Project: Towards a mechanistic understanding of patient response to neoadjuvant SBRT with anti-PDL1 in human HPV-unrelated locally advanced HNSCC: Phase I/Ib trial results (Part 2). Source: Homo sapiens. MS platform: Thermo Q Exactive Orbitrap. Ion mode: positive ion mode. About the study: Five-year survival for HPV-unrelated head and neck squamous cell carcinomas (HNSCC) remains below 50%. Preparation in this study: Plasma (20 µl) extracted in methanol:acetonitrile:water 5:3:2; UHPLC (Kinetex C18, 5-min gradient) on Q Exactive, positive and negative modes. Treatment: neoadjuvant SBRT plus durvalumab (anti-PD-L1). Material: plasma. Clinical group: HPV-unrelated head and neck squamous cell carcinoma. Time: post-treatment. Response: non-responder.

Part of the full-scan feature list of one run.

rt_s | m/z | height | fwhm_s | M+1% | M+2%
106 | 943.053 | 3.6e5 | 1 | - | -
106 | 453.343 | 4.9e5 | 1 | - | -
106 | 287.100 | 4.6e5 | 2 | - | -
106 | 304.211 | 3.9e5 | 1 | - | -
106 | 198.128 | 4.1e5 | 1 | - | -
107 | 180.065 | 4.5e5 | 2 | - | -
107 | 286.201 | 1.9e6 | 2 | 17 | -
107 | 218.211 | 1.2e6 | 1 | 14 | -
108 | 102.034 | 3.9e5 | 11 | - | -
108 | 91.006 | 6.8e5 | 12 | - | -
108 | 239.091 | 1.6e6 | 2 | 14 | -
109 | 135.084 | 1.1e6 | 4 | - | -
109 | 310.201 | 8.4e5 | 2 | 18 | -
109 | 288.216 | 1.4e6 | 2 | 17 | -
109 | 216.981 | 1.2e6 | 11 | - | -
109 | 215.983 | 9.4e5 | 8 | 8 | 61
109 | 134.060 | 6.6e5 | 2 | - | -
109 | 84.057 | 5.8e5 | 5 | - | -
109 | 218.978 | 3.7e5 | 11 | - | -
109 | 111.020 | 1.3e7 | 12 | 6 | 5
109 | 111.519 | 1.0e7 | 13 | - | -
109 | 112.018 | 5.0e6 | 12 | - | -
109 | 156.991 | 3.3e6 | 12 | 4 | 38
109 | 181.014 | 1.7e6 | 9 | 6 | 40
109 | 118.086 | 1.7e6 | 6 | - | -
109 | 226.012 | 6.7e5 | 10 | - | -
109 | 227.010 | 5.3e5 | 9 | - | -
110 | 110.020 | 2.8e6 | 10 | - | -
110 | 199.015 | 2.0e6 | 10 | - | -
110 | 90.507 | 7.6e5 | 10 | 7 | -
110 | 109.522 | 6.1e5 | 7 | - | -
110 | 198.017 | 4.8e5 | 8 | - | -
110 | 213.196 | 1.7e6 | 2 | 13 | -
110 | 246.242 | 1.6e6 | 1 | 15 | -
111 | 137.133 | 3.8e5 | 2 | 12 | -
111 | 314.232 | 1.5e6 | 2 | 14 | -
111 | 585.270 | 5.0e5 | 2 | 38 | -
112 | 132.531 | 1.1e6 | 8 | - | -
112 | 328.248 | 5.3e5 | 1 | 18 | -
112 | 131.533 | 3.2e6 | 8 | - | -
112 | 316.248 | 2.1e6 | 2 | 17 | -
112 | 174.957 | 4.7e5 | 3 | - | -
113 | 83.060 | 1.2e8 | 11 | 5 | -
113 | 524.370 | 1.3e6 | 7 | 37 | -
113 | 97.076 | 1.2e6 | 8 | - | -
113 | 114.073 | 7.6e5 | 7 | 4 | -
113 | 101.071 | 5.0e5 | 11 | - | -
113 | 207.017 | 3.5e5 | 8 | - | -
113 | 84.057 | 8.7e5 | 3 | - | -
114 | 496.339 | 4.4e7 | 3 | 26 | 4
114 | 274.273 | 6.8e6 | 1 | 17 | 1
114 | 241.227 | 2.6e6 | 2 | 14 | -
114 | 518.321 | 1.2e6 | 4 | 27 | -
114 | 297.645 | 1.1e6 | 3 | 31 | -
114 | 317.659 | 7.5e5 | 3 | 55 | -
114 | 297.146 | 7.3e5 | 3 | - | -
114 | 342.263 | 6.4e5 | 2 | 20 | -
114 | 91.006 | 4.7e5 | 1 | - | -
114 | 301.284 | 3.8e5 | 2 | - | -
114 | 290.268 | 3.8e5 | 1 | - | -
115 | 183.078 | 3.9e5 | 2 | - | -
116 | 356.279 | 3.6e5 | 2 | - | -
116 | 144.982 | 2.7e8 | 5 | 4 | 45
116 | 103.955 | 9.3e6 | 5 | 2 | 42
116 | 758.569 | 3.5e6 | 9 | 51 | 23
116 | 703.574 | 2.9e6 | 8 | 36 | -
116 | 145.979 | 1.7e6 | 5 | - | -
116 | 786.600 | 1.1e6 | 8 | 38 | 16
116 | 230.247 | 1.0e6 | 2 | 18 | -
116 | 512.334 | 9.7e5 | 1 | 25 | -
116 | 784.584 | 9.3e5 | 9 | 46 | -
116 | 147.977 | 7.9e5 | 6 | - | -
116 | 782.569 | 6.9e5 | 8 | - | -
116 | 226.180 | 5.7e5 | 1 | - | -
116 | 171.149 | 5.7e5 | 2 | - | -
116 | 344.279 | 5.5e5 | 1 | - | -
116 | 158.998 | 5.0e5 | 5 | - | -
116 | 244.190 | 4.7e5 | 1 | 21 | -
116 | 732.553 | 3.9e5 | 7 | 40 | 19
116 | 90.507 | 3.6e5 | 2 | - | -
116 | 701.558 | 3.5e5 | 8 | 37 | -
116 | 522.354 | 4.5e6 | 3 | 28 | -
118 | 223.096 | 5.0e5 | 1 | - | -
118 | 181.086 | 4.8e5 | 1 | - | -
118 | 343.295 | 4.3e5 | 1 | 18 | -
119 | 304.299 | 4.6e5 | 2 | 21 | -
149 | 338.341 | 2.4e6 | 3 | 24 | 2
159 | 324.326 | 7.9e5 | 3 | 21 | 3
163 | 758.569 | 5.4e5 | 36 | 47 | 17
179 | 101.071 | 3.9e5 | 57 | 5 | -
195 | 520.339 | 3.8e5 | 8 | 28 | 5
211 | 145.985 | 4.1e5 | 24 | - | -
224 | 144.982 | 1.8e7 | 2 | 4 | 45
224 | 105.042 | 1.2e6 | 5 | 4 | -
224 | 102.128 | 6.4e5 | 2 | 5 | -
224 | 103.955 | 6.2e5 | 2 | 2 | 41
224 | 90.977 | 5.0e5 | 2 | 1 | -
224 | 80.948 | 4.4e5 | 5 | - | -
224 | 74.096 | 4.3e5 | 5 | 4 | -
224 | 124.087 | 3.8e5 | 50 | - | -
227 | 90.507 | 1.9e6 | 1 | - | -
227 | 102.034 | 8.1e6 | 3 | - | -
227 | 109.522 | 5.5e6 | 19 | - | -
227 | 115.015 | 4.3e6 | 4 | - | -
227 | 94.045 | 3.1e6 | 3 | - | -
227 | 116.015 | 3.0e6 | 4 | - | -
227 | 122.547 | 2.1e6 | 3 | - | -
227 | 93.504 | 1.6e6 | 1 | - | -
227 | 167.013 | 1.2e6 | 7 | - | -
227 | 114.519 | 7.4e5 | 3 | - | -
227 | 123.040 | 6.9e5 | 6 | - | -
227 | 90.526 | 5.7e5 | 5 | - | -
227 | 95.044 | 4.3e5 | 4 | - | -
227 | 151.035 | 3.7e5 | 6 | - | -
228 | 114.017 | 8.5e6 | 5 | - | -
228 | 496.339 | 2.6e6 | 4 | 26 | 5
228 | 102.509 | 2.6e6 | 5 | - | -
228 | 81.520 | 7.6e5 | 5 | - | -
228 | 102.535 | 6.9e5 | 3 | - | -
228 | 90.008 | 3.9e5 | 2 | - | -
228 | 213.011 | 1.7e6 | 5 | - | -
228 | 171.985 | 1.6e6 | 4 | 5 | 60
228 | 111.039 | 6.6e5 | 3 | - | -
228 | 203.022 | 4.2e5 | 3 | - | -
228 | 89.507 | 8.7e6 | 1 | - | -
228 | 205.017 | 6.5e6 | 4 | 7 | -
228 | 163.990 | 2.4e6 | 3 | 6 | -
228 | 520.339 | 1.4e6 | 4 | 28 | -
228 | 782.569 | 6.8e5 | 3 | 30 | -
228 | 297.146 | 3.9e5 | 3 | - | -
229 | 758.569 | 1.9e6 | 4 | 52 | 14
229 | 149.988 | 1.5e6 | 6 | - | -
229 | 139.018 | 1.3e6 | 7 | - | -
229 | 94.502 | 1.0e6 | 6 | - | -
229 | 104.507 | 9.5e5 | 6 | - | -
229 | 215.008 | 9.0e5 | 4 | 15 | 78
229 | 406.747 | 8.1e5 | 3 | 44 | -
229 | 296.146 | 7.1e5 | 3 | 36 | -
229 | 164.981 | 6.5e5 | 6 | - | -
229 | 136.062 | 6.4e5 | 5 | - | -
229 | 119.014 | 6.2e5 | 7 | - | -
229 | 522.355 | 6.0e5 | 3 | 27 | -
229 | 175.980 | 5.6e5 | 4 | - | -
229 | 237.019 | 5.3e5 | 8 | - | -
229 | 786.599 | 5.0e5 | 4 | 47 | -
229 | 115.516 | 5.0e5 | 3 | - | -
229 | 288.633 | 4.2e5 | 5 | - | -
229 | 190.979 | 3.2e6 | 14 | 5 | 52
229 | 130.522 | 2.7e6 | 6 | - | -
229 | 195.993 | 2.3e6 | 25 | - | -
229 | 93.504 | 1.7e6 | 4 | - | -
229 | 103.507 | 1.4e6 | 5 | - | -
229 | 108.023 | 1.4e6 | 6 | - | -
229 | 140.951 | 1.3e6 | 6 | - | -
229 | 194.975 | 1.1e6 | 14 | - | -
229 | 133.530 | 1.1e6 | 7 | - | -
229 | 124.956 | 1.0e6 | 17 | - | -
229 | 703.574 | 8.2e5 | 4 | 45 | -
229 | 165.983 | 6.4e5 | 17 | - | -
229 | 95.502 | 6.2e5 | 5 | - | -
229 | 108.067 | 4.7e5 | 6 | - | -
229 | 784.584 | 4.7e5 | 5 | - | -
229 | 97.991 | 3.7e5 | 7 | - | -
229 | 139.988 | 3.3e7 | 11 | 4 | 40
229 | 131.533 | 2.5e7 | 7 | - | -
229 | 181.014 | 1.3e7 | 8 | 5 | 37
229 | 132.531 | 1.0e7 | 7 | - | -
229 | 208.015 | 8.6e6 | 5 | 5 | 2
229 | 207.017 | 8.1e6 | 6 | 7 | 34
229 | 346.009 | 7.6e6 | 7 | 11 | -
229 | 223.988 | 5.2e6 | 7 | - | -
229 | 215.984 | 4.1e6 | 7 | - | -
229 | 226.012 | 2.8e6 | 11 | - | -
229 | 112.519 | 2.5e6 | 12 | - | -
229 | 217.979 | 2.4e6 | 8 | - | -
229 | 91.504 | 2.1e6 | 6 | - | -
229 | 143.981 | 1.7e6 | 9 | - | -
229 | 116.524 | 1.3e6 | 18 | - | -
229 | 178.991 | 1.1e6 | 19 | - | -
229 | 166.988 | 1.1e6 | 5 | - | -
229 | 182.947 | 1.1e6 | 6 | - | -
229 | 525.008 | 8.8e5 | 5 | - | -
229 | 524.370 | 8.7e5 | 5 | 29 | -
229 | 221.977 | 8.5e5 | 5 | - | -
229 | 98.961 | 8.4e5 | 3 | - | -
229 | 133.033 | 8.0e5 | 5 | - | -
229 | 223.974 | 7.6e5 | 6 | - | -
229 | 97.076 | 7.3e5 | 13 | - | -
229 | 219.976 | 7.3e5 | 8 | - | -
229 | 68.993 | 7.1e5 | 3 | - | -
229 | 185.007 | 6.7e5 | 8 | - | -
229 | 99.014 | 6.4e5 | 2 | - | -
229 | 484.979 | 6.3e5 | 5 | 27 | -
229 | 101.071 | 6.3e5 | 8 | - | -
229 | 182.022 | 5.9e5 | 12 | - | -
229 | 90.008 | 5.7e5 | 2 | - | -
229 | 287.632 | 5.3e5 | 4 | 38 | -
229 | 97.969 | 5.2e5 | 5 | - | -
229 | 399.763 | 5.0e5 | 4 | - | -
229 | 344.014 | 4.9e5 | 6 | - | -
